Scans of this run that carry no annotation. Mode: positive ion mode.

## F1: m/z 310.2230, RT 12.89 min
ms2 = [(55.0563, 36), (69.0671, 35), (81.0719, 40), (83.0876, 47), (94.0460, 55), (95.0830, 36), (97.0663, 45), (98.9882, 62), (127.1268, 33), (151.0746, 53), (153.1266, 38), (173.0943, 44), (199.0867, 78), (212.1469, 60), (213.1419, 33), (214.1547, 33), (223.9959, 100), (224.1462, 47), (238.1134, 36), (238.1665, 44), (251.0962, 36), (252.0866, 33), (254.1852, 38), (268.1176, 44), (269.1933, 38), (280.2039, 36), (281.0329, 33), (281.1259, 96), (281.1941, 38), (281.2085, 51), (295.1460, 42)]

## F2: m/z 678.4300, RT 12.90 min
ms2 = [(99.0752, 19), (115.0801, 30), (117.0883, 37), (137.1041, 27), (175.1312, 17), (175.1399, 23), (233.1741, 100), (233.1873, 42), (265.0954, 22), (270.7179, 44), (285.2392, 32), (301.1518, 17), (303.2634, 26), (345.9670, 18), (348.1818, 23), (360.1981, 16), (379.2549, 22), (409.1545, 22), (422.2246, 20), (425.8972, 22), (442.2919, 16), (496.3233, 17), (582.8643, 24), (587.3449, 17), (589.3970, 18), (594.3085, 18), (596.9656, 16), (637.3465, 24), (637.6095, 21), (661.2214, 28), (661.3574, 33)]

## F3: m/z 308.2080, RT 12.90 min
ms2 = [(81.0697, 32), (91.0603, 82), (98.9841, 56), (107.0483, 33), (136.0281, 42), (139.1165, 88), (151.1481, 32), (164.1199, 44), (165.0933, 33), (175.1447, 35), (176.0412, 32), (188.1422, 39), (213.1488, 40), (221.1117, 37), (223.1363, 39), (236.1419, 74), (249.1499, 32), (251.1344, 49), (251.1671, 32), (264.1775, 44), (265.1829, 35), (279.1650, 100), (293.1178, 33)]

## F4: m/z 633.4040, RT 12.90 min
ms2 = [(239.0897, 49), (248.1729, 32), (261.1299, 29), (266.2574, 43), (271.1320, 100), (333.1434, 38), (354.0350, 29), (370.2597, 29), (490.3978, 44), (528.5630, 40), (577.3690, 38), (593.2812, 32), (595.3940, 52), (607.3815, 30)]

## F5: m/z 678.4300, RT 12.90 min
ms2 = [(97.0922, 29), (108.0843, 42), (229.0296, 29), (233.1742, 55), (270.7930, 36), (291.2129, 33), (297.0591, 30), (335.2729, 27), (365.2627, 39), (410.3224, 30), (413.1780, 27), (426.0258, 38), (452.2120, 27), (476.1963, 27), (505.3555, 27), (554.3534, 27), (593.3682, 27), (595.2405, 61), (620.4711, 30), (640.4052, 30), (642.5762, 45), (671.0738, 100)]

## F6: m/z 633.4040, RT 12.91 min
ms2 = [(101.0570, 52), (115.0832, 100), (175.0554, 38), (213.1034, 50), (221.1810, 44), (233.1733, 44), (384.2086, 38), (424.2196, 40), (429.2719, 50), (433.3290, 42), (502.2853, 62), (502.4236, 44), (521.2757, 54), (593.5079, 36)]

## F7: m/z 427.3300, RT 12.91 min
ms2 = [(69.0666, 37), (69.0723, 25), (71.0869, 24), (79.0526, 38), (83.0860, 100), (84.0883, 19), (85.1083, 21), (93.0736, 49), (95.0943, 66), (97.1059, 25), (105.0778, 84), (111.1170, 20), (119.0892, 22), (121.0687, 22), (133.1016, 26), (137.1314, 20), (139.1532, 25), (142.0792, 31), (144.0479, 19), (157.0993, 59), (159.1195, 19), (173.0983, 21), (175.1018, 20), (211.1520, 45), (219.1023, 24), (228.1935, 28), (247.2489, 26), (253.2096, 78), (259.2450, 23), (271.2072, 37), (307.2376, 22), (311.1840, 23), (385.1777, 30), (409.1660, 26), (409.3431, 63), (411.1811, 23)]

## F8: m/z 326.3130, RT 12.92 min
ms2 = [(74.0642, 89), (84.0865, 43), (95.0926, 49), (97.0999, 47), (102.0897, 43), (123.0447, 38), (125.0973, 38), (158.1068, 38), (160.1181, 51), (171.1076, 100), (175.1176, 79), (185.1150, 70), (186.9996, 43), (203.9018, 40), (226.1732, 96), (227.0906, 77), (228.0949, 79), (228.2293, 38), (229.1268, 47), (242.1608, 53), (253.1012, 40), (269.0228, 72), (285.3128, 53), (286.0979, 43), (297.0647, 47), (309.2275, 43)]

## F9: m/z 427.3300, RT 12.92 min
ms2 = [(81.0695, 33), (83.0832, 58), (83.0910, 92), (97.1062, 22), (109.1072, 25), (119.0854, 24), (121.0951, 45), (121.1003, 37), (137.0986, 26), (147.1211, 39), (149.0986, 22), (163.1164, 46), (173.1305, 33), (175.1105, 32), (175.1539, 22), (177.0828, 62), (189.1663, 37), (202.9819, 28), (229.1509, 22), (241.1976, 43), (243.1767, 22), (252.1924, 38), (253.1884, 35), (279.0551, 35), (287.2058, 59), (289.1765, 56), (297.1048, 47), (297.2590, 22), (307.2586, 39), (364.3000, 56), (368.2885, 25), (387.2733, 63), (391.3433, 47), (392.3496, 33), (409.3508, 100), (410.3354, 26)]

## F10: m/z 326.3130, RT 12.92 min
ms2 = [(71.0802, 34), (79.0561, 38), (102.0921, 33), (114.0941, 34), (130.1178, 37), (130.1248, 31), (147.1191, 34), (158.1533, 45), (158.1633, 100), (159.0506, 36), (164.1474, 31), (186.1961, 36), (186.2175, 57), (187.1837, 48), (189.0430, 38), (189.1351, 43), (233.2037, 41), (237.0118, 57), (254.1105, 74), (268.1194, 38), (285.0562, 41), (285.0977, 34), (296.1381, 33), (308.2345, 38), (309.2341, 38), (309.2517, 34)]

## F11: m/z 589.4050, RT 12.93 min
ms2 = [(222.0670, 67), (250.2509, 62), (281.1869, 62), (358.2354, 44), (391.2628, 42), (473.3364, 100), (510.2982, 40), (543.4467, 42), (552.3286, 56), (555.3446, 42), (571.3958, 47)]

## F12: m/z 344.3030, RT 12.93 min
ms2 = [(105.0740, 30), (141.0641, 50), (146.0345, 48), (149.1352, 100), (159.1105, 36), (182.1340, 27), (199.0699, 50), (215.1039, 39), (230.1859, 29), (235.2133, 38), (255.1756, 41), (273.1931, 50), (286.2163, 32), (288.1683, 32), (303.1468, 30), (313.1917, 30), (317.1800, 30), (318.6941, 41), (337.2087, 58)]

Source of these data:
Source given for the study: cover crops
Preparation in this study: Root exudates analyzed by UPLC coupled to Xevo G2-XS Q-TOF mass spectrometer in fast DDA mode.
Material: root exudate
Title: CoverCrop RootExudates LCMS/MS DDA
MassIVE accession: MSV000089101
